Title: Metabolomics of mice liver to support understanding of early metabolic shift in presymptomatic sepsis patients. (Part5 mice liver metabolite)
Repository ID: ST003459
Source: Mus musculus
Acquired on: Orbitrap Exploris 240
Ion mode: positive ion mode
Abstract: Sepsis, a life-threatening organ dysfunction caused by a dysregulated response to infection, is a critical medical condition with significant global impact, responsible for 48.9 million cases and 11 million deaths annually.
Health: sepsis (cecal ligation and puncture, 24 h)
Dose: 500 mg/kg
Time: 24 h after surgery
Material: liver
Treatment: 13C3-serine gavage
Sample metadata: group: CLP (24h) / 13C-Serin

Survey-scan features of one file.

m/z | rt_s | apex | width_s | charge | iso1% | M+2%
521.772 | 829 | 1.1e6 | 3 | - | - | -
119.959 | 829 | 5.6e5 | 3 | - | - | -
134.959 | 829 | 3.0e5 | 3 | - | - | -
719.703 | 829 | 2.8e5 | 5 | - | - | -
149.961 | 829 | 2.7e5 | 3 | - | - | -
181.987 | 829 | 2.1e5 | 8 | - | - | -
584.473 | 831 | 2.1e5 | 7 | 1 | 39 | -
540.447 | 834 | 2.5e5 | 8 | 1 | 38 | -
87.082 | 840 | 4.5e5 | 3 | - | - | -
496.421 | 840 | 2.7e5 | 8 | - | - | -
87.085 | 840 | 2.0e5 | 7 | - | - | -
452.395 | 843 | 2.6e5 | 8 | 1 | 32 | -
503.822 | 844 | 3.3e5 | 5 | - | - | -
303.289 | 844 | 2.4e5 | 9 | - | - | -
408.368 | 844 | 2.3e5 | 7 | - | - | -
632.277 | 846 | 2.6e5 | 42 | - | - | -
297.279 | 850 | 1.8e5 | 10 | - | - | -
654.259 | 850 | 5.8e5 | 46 | 1 | 32 | -
649.303 | 853 | 3.0e5 | 45 | - | - | -
670.233 | 863 | 2.4e5 | 47 | - | - | -
87.082 | 878 | 5.2e5 | 3 | - | - | -
412.378 | 889 | 2.7e5 | 9 | 1 | 36 | -
628.195 | 896 | 3.4e5 | 7 | 1 | 54 | -
